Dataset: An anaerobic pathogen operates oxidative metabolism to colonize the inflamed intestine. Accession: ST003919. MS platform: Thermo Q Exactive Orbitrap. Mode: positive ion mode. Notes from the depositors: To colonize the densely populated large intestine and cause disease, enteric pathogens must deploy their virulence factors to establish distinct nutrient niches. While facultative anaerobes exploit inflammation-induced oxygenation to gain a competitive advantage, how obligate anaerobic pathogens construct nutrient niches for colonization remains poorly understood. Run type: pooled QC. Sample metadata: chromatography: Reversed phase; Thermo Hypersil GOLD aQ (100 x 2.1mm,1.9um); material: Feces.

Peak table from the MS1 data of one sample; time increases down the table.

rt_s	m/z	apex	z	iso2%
215	243.1340	9.6e5	1	-
216	259.1709	1.1e6	2	-
216	362.1558	9.1e5	1	-
216	118.0862	2.1e6	-	-
216	492.1838	1.2e6	1	5
217	341.1566	1.1e6	-	-
219	246.1450	2.5e6	1	-
219	451.7689	6.7e5	2	-
219	196.0970	7.9e5	1	-
219	284.1242	8.3e5	1	-
220	187.1443	2.3e6	2	-
220	290.1711	1.4e6	1	-
220	373.2810	1.0e6	1	-
220	419.1773	7.6e5	1	-
221	118.0862	2.0e6	-	-
221	217.0643	1.2e6	1	5
221	189.0693	7.5e5	1	-
221	317.1819	7.3e5	1	-
221	331.1975	7.4e5	1	-
222	228.0690	2.9e6	1	5
222	237.1234	2.7e6	1	-
223	260.1606	2.4e6	1	-
223	118.0862	2.0e6	-	-
224	279.1340	3.0e6	1	-
225	118.0862	2.0e6	-	-
225	237.1599	1.5e6	1	-
225	395.1562	7.0e5	1	-
225	223.1079	1.3e6	1	-
226	361.1717	8.2e5	1	8
227	356.1201	2.3e6	1	2
227	238.0936	1.9e6	1	-
227	274.1762	1.2e6	1	-
227	295.1654	9.2e5	1	-
228	307.1654	2.1e6	1	-
228	242.1863	6.5e5	1	-
229	348.1766	8.0e5	1	-
229	249.1268	1.7e6	1	5
231	118.0862	1.9e6	-	-
231	247.1290	3.1e6	1	1
231	307.1401	1.6e6	1	-
232	523.2912	4.4e6	2	-
232	349.1964	3.7e6	3	-
232	332.1815	8.0e5	1	-
233	376.1714	3.3e6	1	3
233	85.0846	1.8e6	-	-
234	118.0862	2.2e6	-	-
234	315.1661	7.4e5	1	-
235	233.1497	3.3e6	1	1
235	338.1710	1.3e6	1	-
235	98.5123	8.4e5	-	-
235	300.1918	8.6e5	1	-
236	146.0601	3.5e6	1	7
236	208.0605	1.5e6	1	-
236	230.0425	7.6e5	1	-
236	218.1024	4.0e6	1	1
236	216.1020	1.4e6	1	-
236	391.2073	7.8e5	-	-
236	265.6685	1.5e6	2	-
236	242.1863	9.2e5	1	-
236	425.2393	7.0e5	1	-
238	85.0846	1.7e6	-	-
239	455.1629	1.4e6	1	8
239	332.1815	7.2e5	-	-
239	318.1660	7.4e5	1	-
240	491.1986	8.4e5	1	5
240	315.1662	1.2e6	1	-
240	118.0862	1.9e6	-	-
241	247.1290	3.7e6	1	2
241	201.1473	1.6e6	2	-
241	401.2872	8.2e5	1	-
241	208.6472	7.2e5	2	-
241	416.2868	6.6e5	1	-
242	354.1516	1.4e6	1	10
242	375.2238	6.5e5	1	-
244	113.9637	6.7e5	-	-
245	258.1813	7.0e5	2	-
245	376.1715	7.0e5	1	-
245	243.1343	1.2e6	1	-
245	102.0915	8.3e5	1	-
245	255.1340	1.4e6	1	-
245	378.1031	7.3e5	1	-
246	368.2293	2.2e6	1	2
246	364.2231	9.3e5	1	-
246	433.1931	7.3e5	1	-
246	385.1176	6.8e5	1	-
247	258.1688	1.5e6	2	-
247	118.0862	1.9e6	-	-
247	299.1239	9.0e5	1	-
248	304.1504	1.1e6	1	-
249	430.1758	1.0e6	1	-
249	420.7688	9.2e5	2	-
249	345.1306	2.3e6	1	2
249	387.1875	1.2e6	1	-
250	567.2996	7.5e5	1	10
250	513.3398	1.8e6	1	4
251	257.1735	1.7e6	2	-
252	368.1453	6.7e5	1	-
252	362.1558	2.7e6	1	3
252	397.2139	1.2e6	2	-
252	265.1451	7.0e5	3	-
252	417.2459	1.7e6	1	-
253	348.1766	3.2e6	1	2
253	364.2231	1.3e6	1	4
253	389.6901	9.5e5	1	-
253	270.1925	1.2e6	1	-
254	318.1660	2.7e6	1	-
254	332.1816	7.8e5	-	-
255	269.1109	7.1e5	1	-
256	222.0875	1.7e6	1	-
257	308.1969	2.2e6	1	-
257	325.1395	2.4e6	1	-
257	406.2088	1.1e6	1	-
259	204.1365	1.5e6	2	-
259	102.0915	1.3e6	1	-
259	407.2654	8.4e5	1	-
259	367.1501	7.8e5	1	-
260	118.0862	1.8e6	-	-
261	387.7033	7.1e5	2	-
262	118.0862	1.8e6	-	-
262	270.1925	2.7e6	1	-
262	206.0450	1.4e6	1	-
263	304.1768	7.7e5	1	-
264	304.1504	2.3e6	1	2
264	345.2133	1.1e6	1	-
264	204.0657	6.8e5	1	-
264	266.6476	2.8e6	2	-
265	532.2881	2.7e6	1	6
266	118.0862	1.9e6	-	-
267	253.1184	2.7e6	1	-
267	435.2967	8.2e5	1	-
268	317.1820	8.8e5	1	-
268	407.1926	8.0e5	1	-
269	229.1549	5.0e6	1	1
270	118.0862	1.9e6	-	-
270	390.2033	1.9e6	3	-
270	584.8017	8.6e5	2	-
270	267.1704	1.6e6	1	-
270	331.1974	8.0e5	1	-
270	344.1452	7.2e5	1	-
270	337.1981	1.4e6	1	-
270	271.1765	7.9e5	2	-
271	274.1761	6.7e5	1	-
272	280.1292	1.8e6	1	-
272	85.0846	1.6e6	-	-
272	595.3247	5.0e6	2	-
273	218.1394	6.8e5	-	-
273	118.0862	2.0e6	-	-
273	260.0666	1.2e6	1	-
273	151.0390	9.7e5	-	-
273	326.0375	7.2e5	-	-
273	226.0710	1.3e6	-	-
273	83.0609	6.6e5	-	-
274	304.1866	1.6e6	1	-
275	412.2059	1.1e6	1	-
275	265.6685	1.4e6	2	-
275	409.1869	1.2e6	1	-
275	389.2029	8.3e5	-	-
275	408.1137	8.2e5	1	-
275	318.2023	6.9e5	1	-
275	239.1489	2.8e6	1	-
275	256.1754	2.5e6	1	-
275	98.5122	8.8e5	-	-
275	384.1764	8.4e5	1	-
276	332.2179	6.8e5	1	-
276	302.2074	9.7e5	-	-
277	247.1289	1.4e6	1	-
277	375.1874	1.8e6	1	-
277	295.1653	1.5e6	1	-
277	229.1184	8.4e5	1	12
277	294.1448	7.8e5	1	-
278	509.2760	3.7e6	-	-
278	456.7428	2.6e6	2	-
278	304.8310	1.7e6	3	-
278	286.1397	9.6e5	1	-
279	510.2795	1.1e6	-	-
279	255.1340	1.0e6	1	-
279	498.3398	2.6e6	1	4
279	118.0862	2.0e6	-	-
280	304.1503	2.7e6	1	-
280	366.1773	1.4e6	1	-
280	346.1973	7.7e5	-	-
280	599.7645	1.0e6	2	-
280	467.2502	8.7e5	1	-
282	223.1079	4.2e6	1	-
283	248.0918	2.1e6	1	-
283	225.1234	7.6e5	1	-
283	229.6707	6.6e5	2	-
284	85.0846	1.4e6	-	-
284	348.1764	6.6e5	1	-
284	146.1176	7.6e5	1	-
285	387.2964	2.2e6	1	2
285	263.1027	7.9e5	1	-
285	274.1760	6.7e5	1	-
285	316.1924	1.5e6	2	-
286	378.2056	1.2e6	1	4
286	376.1714	9.5e5	1	7
286	147.0441	9.5e5	1	-
287	437.2395	4.1e6	1	3
287	204.1364	8.3e5	2	-
287	288.1917	1.7e6	1	-
